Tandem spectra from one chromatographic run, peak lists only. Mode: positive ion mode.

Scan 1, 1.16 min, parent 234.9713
- 94.989	25%
- 115.016	10%
- 115.972	23%
- 127.971	17%
- 133.989	19%
- 136.977	8%
- 138.979	21%
- 143.960	62%
- 145.032	16%
- 148.060	25%
- 148.077	17%
- 157.927	21%
- 177.928	24%
- 181.059	24%
- 183.939	32%
- 190.967	31%
- 196.957	27%
- 198.946	47%
- 198.976	23%
- 199.946	23%
- 202.952	37%
- 204.993	30%
- 209.051	15%
- 212.931	21%
- 216.955	35%
- 218.953	24%
- 233.179	6%
- 234.970	100%

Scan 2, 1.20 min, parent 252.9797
- 133.030	20%
- 150.917	15%
- 158.184	3%
- 160.922	22%
- 161.931	41%
- 163.005	27%
- 175.001	21%
- 175.977	15%
- 178.936	20%
- 182.947	28%
- 183.054	19%
- 184.982	17%
- 188.035	21%
- 196.979	22%
- 196.999	11%
- 198.943	100%
- 200.948	20%
- 201.167	26%
- 201.938	23%
- 206.212	10%
- 208.016	32%
- 216.957	56%
- 217.034	21%
- 217.950	21%
- 218.956	29%
- 234.969	84%
- 235.015	24%
- 236.911	15%
- 236.966	10%
- 252.983	21%

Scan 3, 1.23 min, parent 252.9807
- 125.016	29%
- 130.988	28%
- 132.920	25%
- 136.949	33%
- 138.979	22%
- 158.921	31%
- 165.920	21%
- 166.929	30%
- 169.982	29%
- 180.933	30%
- 182.998	30%
- 183.931	28%
- 196.938	30%
- 198.943	67%
- 199.944	36%
- 200.943	30%
- 208.884	25%
- 212.980	29%
- 216.960	100%
- 218.962	29%
- 219.142	35%
- 234.968	83%
- 236.962	31%
- 239.070	24%

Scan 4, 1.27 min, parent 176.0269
- 70.056	25%
- 107.000	35%
- 108.911	32%
- 110.016	28%
- 114.999	26%
- 116.979	13%
- 116.995	28%
- 118.973	23%
- 119.094	32%
- 120.964	56%
- 122.957	29%
- 129.081	25%
- 135.936	20%
- 136.128	36%
- 138.966	100%
- 139.971	47%
- 140.973	51%
- 141.972	35%
- 146.980	28%
- 148.953	28%
- 152.959	30%
- 152.986	38%
- 156.975	48%
- 157.974	22%
- 158.981	46%

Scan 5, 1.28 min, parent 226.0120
- 97.977	29%
- 104.969	34%
- 116.943	34%
- 116.960	34%
- 116.979	31%
- 117.937	42%
- 118.975	72%
- 120.965	74%
- 134.958	31%
- 135.143	48%
- 138.951	34%
- 138.977	35%
- 140.973	26%
- 141.061	18%
- 148.963	33%
- 156.990	100%
- 160.915	25%
- 166.970	28%
- 167.928	27%
- 174.996	27%
- 175.162	41%
- 175.998	27%
- 184.990	47%
- 195.112	33%

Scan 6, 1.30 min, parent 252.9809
- 114.121	13%
- 123.083	23%
- 134.956	8%
- 135.947	22%
- 136.975	35%
- 145.111	15%
- 165.070	17%
- 166.988	17%
- 170.944	19%
- 174.996	24%
- 175.871	25%
- 183.925	22%
- 185.980	18%
- 191.074	29%
- 191.955	18%
- 194.968	20%
- 196.971	24%
- 198.777	18%
- 198.949	40%
- 199.953	21%
- 200.941	30%
- 201.942	26%
- 203.934	23%
- 206.117	18%
- 209.835	18%
- 212.951	22%
- 216.956	43%
- 218.959	21%
- 219.083	17%
- 223.129	21%
- 227.914	25%
- 232.951	16%
- 233.094	21%
- 234.969	100%
- 236.963	17%
- 247.855	20%

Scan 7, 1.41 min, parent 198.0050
- 106.998	30%
- 114.965	36%
- 116.939	58%
- 118.958	23%
- 120.919	16%
- 120.964	55%
- 122.960	23%
- 138.962	85%
- 140.969	27%
- 143.008	30%
- 148.970	30%
- 156.974	100%
- 157.977	17%
- 158.983	59%
- 174.987	99%
- 177.995	24%
- 183.001	21%
- 184.923	25%
- 194.931	21%
- 195.054	26%

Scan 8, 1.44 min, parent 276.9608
- 100.962	46%
- 108.942	30%
- 116.934	37%
- 134.951	37%
- 146.922	52%
- 152.964	32%
- 164.926	39%
- 166.906	19%
- 171.157	41%
- 182.960	50%
- 184.901	46%
- 185.917	28%
- 191.953	100%
- 196.935	41%
- 198.971	45%
- 201.941	12%
- 212.938	43%
- 217.903	35%
- 217.956	33%
- 219.227	23%
- 227.164	31%
- 234.968	99%
- 259.140	36%

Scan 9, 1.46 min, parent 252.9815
- 108.092	17%
- 109.006	21%
- 109.114	16%
- 131.063	25%
- 140.011	21%
- 158.936	24%
- 161.914	19%
- 167.088	17%
- 168.954	18%
- 169.034	19%
- 173.921	16%
- 179.837	13%
- 182.949	25%
- 182.998	17%
- 185.939	18%
- 194.140	18%
- 198.948	100%
- 199.977	27%
- 200.944	29%
- 207.990	18%
- 210.943	16%
- 216.960	55%
- 228.961	18%
- 234.972	99%
- 235.965	4%
- 236.967	14%
- 242.132	5%
- 252.984	23%

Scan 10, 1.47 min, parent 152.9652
- 92.911	32%
- 94.908	29%
- 107.000	93%
- 110.017	100%
- 116.939	39%
- 116.986	43%
- 118.925	24%
- 130.033	48%
- 134.951	37%
- 138.032	35%

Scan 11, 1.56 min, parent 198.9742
- 55.038	4%
- 84.874	38%
- 97.977	31%
- 100.964	36%
- 107.001	35%
- 116.988	23%
- 119.094	24%
- 119.976	40%
- 120.959	31%
- 121.944	31%
- 122.071	31%
- 122.959	30%
- 128.072	30%
- 134.949	29%
- 138.960	74%
- 138.973	74%
- 139.961	31%
- 140.969	36%
- 141.970	28%
- 145.065	20%
- 146.948	36%
- 150.966	31%
- 154.962	30%
- 156.974	64%
- 159.974	33%
- 163.017	30%
- 174.985	100%
- 175.985	47%
- 195.101	27%

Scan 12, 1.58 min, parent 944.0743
- 365.129	12%
- 618.778	7%
- 696.756	19%
- 735.390	11%
- 780.239	25%
- 783.706	14%
- 802.671	15%
- 849.839	11%
- 869.770	12%
- 888.342	6%
- 934.895	16%
- 944.072	100%

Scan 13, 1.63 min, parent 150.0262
- 104.055	32%
- 116.941	100%
- 118.938	20%
- 134.120	30%
- 134.954	27%
- 135.115	32%

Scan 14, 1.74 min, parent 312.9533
- 147.076	38%
- 161.066	31%
- 181.944	31%
- 189.956	63%
- 191.964	46%
- 197.063	41%
- 220.106	46%
- 233.918	57%
- 234.924	35%
- 237.113	41%
- 238.962	29%
- 241.776	14%
- 242.913	24%
- 246.907	28%
- 251.930	43%
- 258.920	42%
- 276.932	47%
- 276.970	8%
- 277.926	45%
- 280.906	18%
- 284.967	43%
- 294.940	100%
- 296.936	40%

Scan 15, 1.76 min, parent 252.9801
- 127.126	45%
- 167.980	40%
- 171.004	24%
- 174.996	33%
- 177.934	37%
- 181.145	15%
- 191.955	33%
- 192.977	38%
- 196.768	5%
- 198.946	54%
- 199.077	50%
- 199.949	45%
- 200.946	36%
- 200.966	21%
- 201.017	42%
- 204.976	46%
- 205.932	27%
- 207.970	21%
- 208.973	45%
- 210.865	48%
- 216.952	53%
- 217.956	37%
- 234.854	9%
- 234.973	100%
- 235.073	29%
- 235.996	25%
- 236.951	27%
- 236.972	37%

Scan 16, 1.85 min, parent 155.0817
- 88.960	100%
- 97.965	91%
- 115.974	33%
- 120.930	18%
- 124.986	60%
- 133.989	34%
- 134.993	46%

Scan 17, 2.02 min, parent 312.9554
- 98.982	20%
- 132.917	27%
- 134.954	34%
- 156.963	22%
- 202.773	12%
- 205.098	10%
- 206.958	25%
- 208.051	31%
- 225.920	25%
- 229.091	31%
- 232.939	20%
- 237.122	28%
- 237.897	29%
- 238.910	43%
- 245.077	31%
- 258.912	14%
- 258.951	23%
- 263.926	22%
- 271.931	40%
- 276.926	32%
- 276.956	15%
- 293.927	27%
- 294.943	100%
- 299.922	34%
- 305.971	22%
- 307.302	5%

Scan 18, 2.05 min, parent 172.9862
- 88.007	5%
- 92.908	50%
- 97.070	29%
- 107.082	44%
- 116.936	32%
- 120.960	31%
- 125.127	21%
- 134.958	53%
- 138.962	100%
- 139.961	33%
- 146.984	46%
- 153.020	36%
- 154.967	21%
- 156.975	50%
- 170.972	11%

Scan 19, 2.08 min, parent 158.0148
- 72.914	4%
- 88.960	31%
- 97.966	33%
- 106.973	37%
- 116.940	100%
- 116.992	32%
- 118.121	3%
- 118.975	28%
- 120.959	37%
- 120.976	28%
- 133.991	30%
- 134.955	30%
- 152.961	40%

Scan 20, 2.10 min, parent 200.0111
- 61.003	11%
- 89.946	23%
- 95.098	17%
- 96.947	17%
- 107.000	31%
- 116.938	31%
- 120.960	55%
- 122.948	23%
- 128.963	17%
- 134.984	29%
- 135.953	28%
- 138.964	46%
- 140.959	27%
- 141.970	31%
- 142.970	30%
- 147.988	20%
- 152.964	29%
- 156.979	56%
- 157.959	20%
- 158.971	30%
- 159.977	21%
- 166.967	18%
- 168.987	19%
- 174.984	100%
- 176.897	18%
- 176.992	22%
- 197.961	23%

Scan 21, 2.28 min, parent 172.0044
- 116.943	42%
- 116.973	11%
- 117.944	24%
- 120.947	41%
- 120.960	57%
- 123.994	34%
- 129.985	48%
- 134.955	71%
- 134.972	17%
- 138.960	100%
- 147.985	16%
- 156.973	29%

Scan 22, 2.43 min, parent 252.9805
- 103.954	45%
- 119.112	44%
- 121.009	43%
- 128.972	36%
- 137.974	35%
- 149.914	35%
- 150.925	32%
- 155.937	38%
- 157.987	31%
- 158.939	34%
- 176.849	9%
- 177.928	24%
- 178.931	29%
- 179.936	33%
- 185.945	35%
- 192.894	26%
- 198.940	41%
- 198.973	46%
- 199.935	27%
- 200.944	32%
- 213.937	47%
- 215.916	35%
- 216.956	33%
- 217.958	34%
- 227.038	46%
- 234.968	100%
- 235.953	31%

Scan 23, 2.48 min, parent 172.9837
- 90.908	32%
- 97.057	33%
- 101.967	16%
- 106.971	28%
- 107.002	25%
- 115.983	37%
- 116.940	47%
- 116.984	72%
- 120.930	43%
- 120.962	39%
- 122.961	46%
- 124.016	41%
- 124.980	50%
- 126.959	44%
- 128.034	35%
- 128.966	39%
- 133.940	34%
- 134.950	53%
- 135.051	17%
- 138.961	39%
- 139.959	31%
- 144.979	30%
- 149.055	35%
- 152.969	64%
- 156.975	100%
- 159.004	34%

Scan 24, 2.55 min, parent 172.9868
- 97.029	25%
- 107.000	26%
- 115.972	31%
- 116.945	37%
- 116.984	100%
- 117.020	11%
- 117.939	21%
- 118.973	39%
- 120.021	40%
- 120.948	31%
- 120.970	47%
- 122.043	26%
- 127.953	42%
- 131.013	40%
- 134.949	32%
- 136.984	38%
- 138.941	27%
- 138.966	69%
- 152.968	30%
- 156.976	42%
- 170.983	32%

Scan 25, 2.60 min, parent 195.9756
- 104.971	25%
- 107.000	25%
- 116.938	26%
- 116.975	21%
- 120.961	35%
- 128.970	32%
- 129.978	21%
- 134.945	21%
- 134.951	19%
- 138.962	100%
- 138.990	34%
- 140.962	27%
- 156.975	27%
- 157.175	9%
- 170.972	26%
- 172.041	27%
- 174.988	53%
- 177.000	18%

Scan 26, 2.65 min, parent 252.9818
- 115.978	35%
- 137.103	15%
- 138.105	17%
- 148.980	33%
- 149.907	20%
- 158.122	32%
- 161.974	31%
- 167.931	20%
- 171.952	16%
- 176.995	19%
- 180.938	16%
- 181.938	27%
- 182.955	38%
- 198.949	81%
- 199.943	37%
- 200.940	25%
- 200.966	11%
- 201.941	16%
- 201.963	30%
- 202.232	10%
- 206.950	35%
- 214.937	26%
- 215.229	22%
- 216.957	100%
- 232.990	30%
- 234.079	20%
- 234.972	47%
- 235.968	14%
- 236.966	27%

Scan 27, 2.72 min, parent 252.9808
- 97.923	11%
- 118.990	46%
- 120.961	40%
- 126.039	39%
- 133.943	32%
- 136.947	32%
- 139.124	6%
- 143.082	31%
- 146.958	32%
- 150.974	41%
- 151.968	9%
- 153.913	39%
- 155.992	32%
- 158.939	8%
- 164.934	83%
- 172.988	13%
- 180.933	32%
- 190.030	35%
- 193.927	25%
- 194.951	26%
- 198.943	100%
- 198.985	35%
- 199.935	29%
- 200.950	30%
- 201.876	30%
- 201.938	39%
- 211.143	25%
- 211.163	41%
- 216.955	62%
- 217.953	32%
- 218.936	16%
- 219.938	27%
- 234.966	66%
- 236.948	32%
- 236.975	39%
- 251.141	38%

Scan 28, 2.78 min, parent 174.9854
- 96.902	40%
- 98.972	26%
- 100.884	41%
- 116.990	39%
- 120.067	28%
- 120.960	43%
- 122.960	37%
- 136.984	30%
- 138.966	42%
- 139.963	65%
- 139.985	47%
- 140.954	32%
- 140.971	36%
- 150.966	38%
- 154.962	40%
- 156.975	100%
- 158.980	60%
- 174.982	38%

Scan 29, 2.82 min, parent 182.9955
- 49.929	38%
- 59.998	14%
- 82.907	6%
- 91.062	25%
- 98.967	88%
- 99.951	48%
- 100.956	20%
- 107.976	40%
- 114.960	27%
- 116.941	56%
- 116.984	29%
- 117.991	57%
- 120.959	92%
- 126.976	31%
- 128.977	48%
- 133.982	14%
- 134.951	49%
- 138.972	100%
- 141.961	49%
- 142.996	56%
- 152.961	43%
- 156.987	42%
- 160.917	15%
- 173.022	44%
- 174.983	44%
- 175.007	44%

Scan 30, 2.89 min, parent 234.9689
- 105.942	26%
- 109.112	34%
- 113.973	30%
- 134.960	37%
- 138.974	24%
- 141.987	28%
- 158.941	26%
- 162.936	30%
- 164.938	51%
- 164.980	37%
- 170.037	26%
- 170.962	29%
- 173.111	24%
- 179.010	25%
- 183.987	39%
- 184.985	57%
- 185.944	30%
- 190.925	30%
- 194.967	31%
- 198.946	22%
- 199.943	25%
- 210.978	23%
- 212.986	30%
- 216.961	31%
- 225.146	50%
- 234.968	100%

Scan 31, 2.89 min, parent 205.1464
- 97.977	24%
- 100.962	30%
- 119.099	37%
- 120.961	100%
- 122.966	29%
- 122.981	30%
- 126.980	28%
- 134.949	37%
- 156.985	24%
- 175.001	31%

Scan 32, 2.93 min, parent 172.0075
- 94.055	42%
- 100.960	57%
- 101.070	14%
- 115.005	39%
- 116.943	100%
- 134.956	35%
- 136.945	35%
- 137.955	42%
- 138.963	59%
- 153.190	12%

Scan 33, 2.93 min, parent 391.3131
- 98.952	5%
- 149.037	100%
- 149.091	6%
- 155.014	44%
- 155.068	5%
- 158.914	28%
- 161.074	36%
- 164.954	39%
- 216.161	33%
- 228.901	29%
- 264.975	15%
- 275.884	58%
- 284.896	52%
- 292.938	28%
- 294.886	37%
- 294.934	42%
- 294.979	8%
- 305.160	11%
- 310.973	47%
- 316.898	42%
- 352.039	39%
- 352.305	11%
- 352.869	23%
- 354.909	52%
- 361.903	35%
- 389.268	24%

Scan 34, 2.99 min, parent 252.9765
- 114.947	26%
- 119.077	12%
- 126.993	26%
- 134.956	24%
- 138.974	30%
- 154.912	22%
- 160.922	8%
- 166.140	36%
- 168.941	21%
- 180.930	28%
- 181.904	27%
- 182.933	25%
- 198.944	97%
- 199.055	5%
- 199.952	26%
- 200.945	20%
- 208.947	36%
- 216.957	49%
- 217.037	11%
- 217.962	19%
- 218.944	25%
- 219.192	7%
- 219.944	29%
- 225.098	24%
- 234.971	100%
- 235.968	27%
- 236.972	24%
- 243.935	27%
- 250.879	7%

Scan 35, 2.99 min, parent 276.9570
- 134.949	40%
- 144.948	31%
- 161.008	32%
- 161.107	38%
- 162.949	42%
- 162.992	29%
- 183.925	16%
- 188.122	30%
- 191.011	44%
- 198.951	47%
- 198.973	35%
- 199.949	41%
- 203.911	43%
- 212.931	36%
- 216.964	59%
- 218.906	28%
- 222.935	100%
- 240.957	36%
- 245.835	36%
- 248.897	27%
- 248.960	29%
- 249.984	45%
- 254.902	41%

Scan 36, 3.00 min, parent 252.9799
- 96.075	14%
- 108.098	28%
- 109.108	20%
- 115.058	19%
- 146.980	24%
- 156.997	21%
- 158.936	15%
- 161.145	18%
- 173.976	23%
- 175.159	7%
- 180.982	22%
- 181.051	18%
- 182.164	18%
- 183.926	23%
- 187.165	18%
- 191.961	22%
- 193.107	18%
- 193.135	17%
- 194.973	17%
- 195.922	24%
- 196.935	10%
- 198.177	25%
- 198.945	52%
- 200.960	26%
- 205.920	17%
- 209.958	17%
- 209.990	19%
- 211.131	5%
- 216.952	65%
- 217.959	19%
- 218.953	18%
- 232.942	9%
- 234.970	100%
- 235.959	20%
- 235.980	24%
- 236.963	17%

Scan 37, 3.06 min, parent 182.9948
- 87.947	37%
- 90.046	51%
- 97.977	40%
- 98.969	67%
- 101.961	42%
- 104.965	20%
- 110.056	25%
- 115.977	42%
- 116.980	100%
- 117.989	42%
- 119.092	30%
- 120.966	46%
- 124.985	61%
- 126.976	95%
- 127.874	11%
- 129.964	27%
- 130.959	68%
- 130.978	36%
- 133.992	47%
- 139.019	47%
- 140.971	45%
- 141.965	30%
- 142.992	48%
- 143.011	42%
- 145.987	31%
- 154.914	60%
- 156.987	56%
- 174.996	29%
- 175.985	11%
- 182.992	78%

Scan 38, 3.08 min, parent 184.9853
- 80.068	30%
- 97.965	35%
- 97.977	33%
- 98.966	28%
- 100.969	44%
- 101.959	30%
- 111.971	41%
- 116.984	25%
- 120.967	36%
- 126.974	35%
- 127.980	31%
- 128.973	35%
- 128.997	16%
- 133.986	44%
- 135.982	44%
- 138.974	100%
- 138.995	10%
- 143.907	27%
- 160.965	36%
- 169.907	32%
- 174.996	41%

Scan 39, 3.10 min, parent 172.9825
- 100.086	35%
- 100.966	43%
- 107.006	29%
- 110.016	35%
- 115.022	50%
- 116.941	100%
- 116.988	39%
- 118.929	46%
- 120.963	33%
- 127.973	40%
- 130.019	42%
- 132.010	60%
- 133.933	21%
- 134.958	81%
- 135.947	46%
- 138.961	82%
- 139.962	47%
- 149.055	41%
- 153.962	41%
- 155.014	29%
- 156.972	82%
- 157.917	39%
- 159.052	58%
- 165.034	37%

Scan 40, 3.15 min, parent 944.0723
- 279.220	100%
- 279.280	34%
- 498.979	59%
- 716.384	50%
- 727.777	50%
- 800.698	73%
- 820.965	23%
- 851.615	68%

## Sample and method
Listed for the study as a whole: Acropora, Porites
Acquired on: maXis
Setting: Malden island
Extract: 70% methanol
Method: maXis qTOF positive mode
Material: coral or algae tissue disc
Transect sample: E
Study: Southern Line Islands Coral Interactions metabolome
